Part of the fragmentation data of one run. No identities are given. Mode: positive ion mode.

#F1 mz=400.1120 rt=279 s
strong (>30%): 350.1023
medium (5-30%): 323.0920 332.0934 351.0974 368.1126
weak (<5%): 321.0758 333.0909 369.1172

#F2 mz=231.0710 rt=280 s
strong (>30%): 145.0651 157.0652 158.0768 170.0729 171.0778 171.0872 172.0871 173.0944 185.0971 189.0910
medium (5-30%): 115.0539 129.0692 169.0646 174.0640

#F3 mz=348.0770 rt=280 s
strong (>30%): 156.0270 291.1161
medium (5-30%): 105.0690 124.1153 133.0640 133.0712 161.0558 178.0789 185.1691 215.0634 233.0777 234.0859 289.1405 291.1294

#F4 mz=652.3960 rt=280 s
strong (>30%): 133.0862 177.1118
medium (5-30%): 89.0607 175.0934 221.1375 265.1683 635.3842 636.3870
weak (<5%): 87.0437 131.0709 134.0902 309.1936 441.2780 652.3896

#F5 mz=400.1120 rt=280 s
strong (>30%): 350.1021
medium (5-30%): 323.0937 332.0921 351.0988 368.1134
weak (<5%): 321.0782 369.1188

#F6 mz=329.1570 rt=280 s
strong (>30%): 89.0594 91.0557 110.0788 114.0913 122.0643 124.0376 128.1077 133.0971 140.1435 163.0779 199.1344 205.1399 326.1597
medium (5-30%): 108.0889

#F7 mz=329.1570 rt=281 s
strong (>30%): 89.0578 104.0776 113.0984 121.1063 128.1041 133.0857 135.0860 179.0913 189.1342 190.1442 199.1310 229.1095 300.1224 329.1604

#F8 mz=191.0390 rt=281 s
strong (>30%): 77.0385 107.0509 125.0603 151.0388 176.0458
medium (5-30%): 91.0515 105.0693 107.0874 115.0568 123.0806 135.0812 151.0481 163.0779 189.0522

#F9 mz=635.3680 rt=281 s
strong (>30%): 89.0612 133.0860 177.1132 635.3652
medium (5-30%): 87.0420 99.0485 133.0926 156.0783 185.0603 239.1467 283.1410 367.1715 578.1960 618.1792

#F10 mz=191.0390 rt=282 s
strong (>30%): 151.0390 176.0487
medium (5-30%): 77.0398 91.0555 105.0697 107.0497 107.0863 121.0638 125.0605 135.0798 148.0540 152.0443 163.0759 189.0538

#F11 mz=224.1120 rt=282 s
strong (>30%): 196.1122
medium (5-30%): 129.0729 131.0763 181.0901 197.1188 197.1266 208.1154
weak (<5%): 96.9402

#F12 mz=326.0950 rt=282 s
strong (>30%): 105.0714 133.0641 161.0660
medium (5-30%): 114.0934 117.0728 133.0728 135.0771 161.0571 188.1148 192.1350 196.1397 200.0732 220.1785 237.1165

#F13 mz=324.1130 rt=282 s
strong (>30%): 101.0597 186.1119
medium (5-30%): 98.0950 99.0441 126.0895 126.1014 135.0858 145.1049 157.0948 187.1199 242.1417
weak (<5%): 107.0490 135.0782 144.1011

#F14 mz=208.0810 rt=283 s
strong (>30%): 84.9602 193.0893
medium (5-30%): 152.0585 165.0676 192.0807 194.0894 206.0962
weak (<5%): 117.0705 146.1196 149.0935 152.0663 165.0779 181.0812 192.0916

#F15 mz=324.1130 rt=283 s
strong (>30%): 101.0591 186.1136
medium (5-30%): 98.0966 99.0492 126.0941 126.1006 157.0860 157.0959 158.1203 187.1176 242.1407
weak (<5%): 144.0905 166.0540 208.0938

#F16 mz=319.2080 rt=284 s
strong (>30%): 93.0694 96.0810 121.1017 131.0857 138.0919 149.0966 155.1193
medium (5-30%): 91.0542 95.0852 105.0704 112.1126 150.0979 154.1250
weak (<5%): 107.0865

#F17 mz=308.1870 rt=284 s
strong (>30%): 290.2098
medium (5-30%): 119.0849 120.0815 123.0677 126.0924 133.0664 136.1141 162.1259 172.1102 190.1641 262.2194 272.2054 290.2229 291.2134

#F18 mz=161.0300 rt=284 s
strong (>30%): 77.0389 91.0549 103.0539 105.0696 115.0562
medium (5-30%): 79.0530 79.0585 105.0792 107.0497 115.0483 116.0622 145.0645
weak (<5%): 106.0735 131.0898

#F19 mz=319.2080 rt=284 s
strong (>30%): 93.0699 96.0813 121.1023 131.0852 138.0928 149.0967 155.1182
medium (5-30%): 91.0550 93.0785 132.0878 150.1025 154.1270 187.1143 243.1744

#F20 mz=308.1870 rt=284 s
strong (>30%): 290.2112 290.2227
medium (5-30%): 105.0734 131.0862 136.1246 137.1259 140.0423 161.0709 162.1253 188.1427 189.1359 252.1765 272.2084 291.2185

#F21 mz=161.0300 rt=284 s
strong (>30%): 77.0396 79.0561 103.0540 105.0707 115.0542
medium (5-30%): 79.0503 91.0538 103.0602 105.0789 131.0475 133.0688 145.0692
weak (<5%): 104.0593 117.0712

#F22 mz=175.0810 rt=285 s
strong (>30%): 105.0707 119.0849 141.0705 142.0780
medium (5-30%): 91.0539 103.0543 115.0542 117.0691 119.0922 128.0628 143.0881 145.0617 145.0722 157.1063

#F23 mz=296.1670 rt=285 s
strong (>30%): 214.1227
medium (5-30%): 199.0989 215.1262
weak (<5%): 130.0864

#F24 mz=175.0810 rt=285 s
strong (>30%): 105.0704 119.0855 141.0701 142.0779
medium (5-30%): 91.0537 91.0603 103.0551 115.0545 117.0700 129.0676 145.0655 146.0702 157.0974 160.0857

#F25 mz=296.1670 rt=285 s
strong (>30%): 214.1223
medium (5-30%): 199.1006 215.1253
weak (<5%): 135.0820 198.0885

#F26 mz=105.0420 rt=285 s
strong (>30%): 77.0385
medium (5-30%): 50.0192 78.0402 78.0482 79.0532 89.0369 103.0539
weak (<5%): 50.0132 51.0240 78.0298

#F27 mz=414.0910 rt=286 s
strong (>30%): 364.0814
medium (5-30%): 337.0702 346.0718 365.0784 382.0926
weak (<5%): 335.0546 338.0762 347.0734 383.0965

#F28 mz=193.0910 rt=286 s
strong (>30%): 91.0539 105.0701 119.0857 133.1020
medium (5-30%): 79.0504 79.0568 81.0723 103.0540 109.0661 117.0745 123.0801 142.0754 147.1156 147.1227

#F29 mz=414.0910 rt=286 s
strong (>30%): 364.0809
medium (5-30%): 337.0702 346.0724 365.0809 382.0938
weak (<5%): 136.0771 335.0532 365.0598 366.0699 383.0901

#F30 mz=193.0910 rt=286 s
strong (>30%): 105.0696 119.0862
medium (5-30%): 79.0523 79.0592 81.0694 91.0533 93.0705 115.0565 117.0725 119.0932 133.1001 133.1091 147.1148 147.1229

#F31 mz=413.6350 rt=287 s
strong (>30%): 364.0813
medium (5-30%): 114.0918 136.0783 337.0734 346.0700 347.0745 365.0834 382.0941
weak (<5%): 86.0961 165.0548 165.0617 365.0587 383.1008 396.2264

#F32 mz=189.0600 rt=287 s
strong (>30%): 91.0546 105.0706 117.0708 119.0847 128.0605 147.0808
medium (5-30%): 103.0533 115.0563 127.0549 128.0700 143.0865 145.0658 161.0964 174.0740

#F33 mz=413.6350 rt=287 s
strong (>30%): 114.0899 136.0759 364.0822
medium (5-30%): 86.0987 119.0514 165.0510 212.1734 250.1285 264.1197 337.0749 365.0696 365.0866 382.0915 396.2308

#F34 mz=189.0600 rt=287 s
strong (>30%): 91.0558 105.0706 128.0618 129.0674 147.0827
medium (5-30%): 117.0689 119.0854 128.0704 131.0500 143.0901 146.0743 147.0745 161.0952 174.0699

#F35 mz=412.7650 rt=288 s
strong (>30%): 114.0867 114.0933 210.1483 268.2134
medium (5-30%): 100.1119 155.1297 196.1668 220.1834 227.1753 268.7159 322.2514 323.2325 326.2895 364.0830

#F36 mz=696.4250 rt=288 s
strong (>30%): 89.0602 133.0863 177.1113 679.4108
medium (5-30%): 131.0698 177.1203 221.1395 265.1660 397.2402 441.2707 680.4186
weak (<5%): 309.1911 353.2250 635.3991

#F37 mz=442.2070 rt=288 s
strong (>30%): 273.1310 333.1437 343.1371 360.1541 385.1873
medium (5-30%): 180.1044 255.1122 263.1197 273.1196 293.1358 361.1517 425.1963 425.2168 425.2357

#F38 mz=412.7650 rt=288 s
strong (>30%): 114.0921
medium (5-30%): 96.0821 155.1285 196.1745 210.1503 210.1586 213.1936 220.1867 227.1744 228.1624 268.2147 268.7166 323.2334 326.2830

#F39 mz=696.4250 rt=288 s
strong (>30%): 89.0602 133.0860 177.1122 679.4119
medium (5-30%): 175.0969 221.1367 265.1652 309.1876 680.4119
weak (<5%): 134.0880 221.1489 309.2042 397.2535 635.3988

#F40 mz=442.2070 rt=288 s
strong (>30%): 161.1027 242.1071 360.1465 360.1590 385.1810 385.2025 425.2127 425.2316
medium (5-30%): 116.1106 192.1632 273.1241 343.1362 361.1612 424.2166

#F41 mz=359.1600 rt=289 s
strong (>30%): 89.0617 133.0768 133.0882 146.0654 174.9806 189.0442 196.0859 215.1591 240.1226 259.1404 315.1564 337.1695 337.6828
medium (5-30%): 337.6692

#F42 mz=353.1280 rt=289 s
strong (>30%): 79.0586 122.1021 156.1464 163.0804 211.0978 223.0704 249.1138 259.0800 270.1615 295.1506 300.1954 307.1797 309.2190 335.1488

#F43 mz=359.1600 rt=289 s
strong (>30%): 56.9698 123.0440 133.0754 133.0886 215.1616 218.0862 218.1019 224.1353 244.1456 277.1597 278.1455 278.1678 337.1683 341.2307

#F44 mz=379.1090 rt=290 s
strong (>30%): 215.0515 216.0727 216.0869 217.0829
medium (5-30%): 109.1038 112.1106 149.0945 167.0355 176.0479 185.0423 201.0517 215.0641 291.1528 343.1567

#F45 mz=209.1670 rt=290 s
strong (>30%): 127.1238
medium (5-30%): 79.0562 83.0885 100.0730 100.0806 111.0432 128.1232 128.1320 135.0781 148.0858 182.1564 195.1110
weak (<5%): 93.0730 149.0959

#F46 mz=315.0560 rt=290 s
strong (>30%): 254.0581
medium (5-30%): 119.0861 133.1019 175.1122 255.0600 271.0631 281.0474 282.0454 282.0598 283.0587 299.0589 300.0640 301.0680 315.0513

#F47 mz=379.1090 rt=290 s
strong (>30%): 216.0774 217.0835
medium (5-30%): 107.0909 128.0400 168.0666 185.0409 215.0484 215.0602 252.1031 308.0896 343.1706 349.1375 361.1696 362.1485

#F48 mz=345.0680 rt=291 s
strong (>30%): 315.0498
medium (5-30%): 269.0455 284.0680 312.0641 316.0529 330.0735
weak (<5%): 287.0571

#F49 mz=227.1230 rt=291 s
strong (>30%): 118.0652 145.0759
medium (5-30%): 119.0669 154.0429 155.0503
weak (<5%): 91.0518 117.0581 119.0734 146.0781 154.0363 154.0517

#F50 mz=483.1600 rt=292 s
strong (>30%): 317.0838
medium (5-30%): 318.0881

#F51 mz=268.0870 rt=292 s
strong (>30%): 133.1013 160.1125
medium (5-30%): 105.0707 119.0853 120.0929 121.0289 128.0627 145.0899 146.0949 161.1134 164.1032 164.1109 206.1152 250.1118

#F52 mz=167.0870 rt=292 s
strong (>30%): 80.0488 82.0522 82.0592 82.0687 83.0653 84.9578 84.9634 91.0547 94.0656 95.0595 95.0653 127.0540 152.0622 165.0793

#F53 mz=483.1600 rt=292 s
strong (>30%): 317.0841
medium (5-30%): 318.0894

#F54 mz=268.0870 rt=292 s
strong (>30%): 133.1019 160.1121 164.1101
medium (5-30%): 91.0535 105.0708 119.0850 128.0641 143.0873 145.0931 146.0974 161.1246 167.0574 206.1145 250.1105

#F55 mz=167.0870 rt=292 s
strong (>30%): 77.0396 79.0540 80.0506 82.0535 82.0674 83.0624 84.9603 84.9671 91.0540 94.0662 95.0594
medium (5-30%): 82.0478 95.0743 127.0588

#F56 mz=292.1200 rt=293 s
strong (>30%): 128.1089 129.0633 129.0719 183.0805 211.1471
medium (5-30%): 105.0695 107.0195 110.0948 110.1016 133.0989 145.0981 155.0853 173.0980 211.0759

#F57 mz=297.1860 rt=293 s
strong (>30%): 98.0251 170.1194 180.1015 180.1394
medium (5-30%): 88.0378 88.0445 100.1141 133.0633 155.1180 197.1287 198.1498 215.1390 220.1389 237.1987

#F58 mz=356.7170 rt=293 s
strong (>30%): 114.0909
medium (5-30%): 96.0829 100.1141 103.0631 111.0434 148.1225 155.1324 171.1174 182.1529 196.1690 210.1511 213.1993 228.1579 340.2570

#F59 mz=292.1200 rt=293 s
strong (>30%): 105.0741 128.1079 129.0680 133.0674 143.0851 155.0795 183.0859 211.1502 229.0853
medium (5-30%): 110.0981 131.0852 176.0318 211.0686 211.1339

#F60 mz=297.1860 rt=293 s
strong (>30%): 88.0386 98.0226 170.1148 170.1235 180.1027 180.1335 237.1976
medium (5-30%): 98.0291 100.1107 105.0714 155.1181 180.1473 198.1511 215.1464

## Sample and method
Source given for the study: cover crops
Preparation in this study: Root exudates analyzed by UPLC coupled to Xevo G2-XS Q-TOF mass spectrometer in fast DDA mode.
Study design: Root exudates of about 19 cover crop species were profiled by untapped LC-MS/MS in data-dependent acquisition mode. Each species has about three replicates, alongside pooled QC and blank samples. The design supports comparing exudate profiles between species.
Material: root exudate
Dataset: CoverCrop RootExudates LCMS/MS DDA
Repository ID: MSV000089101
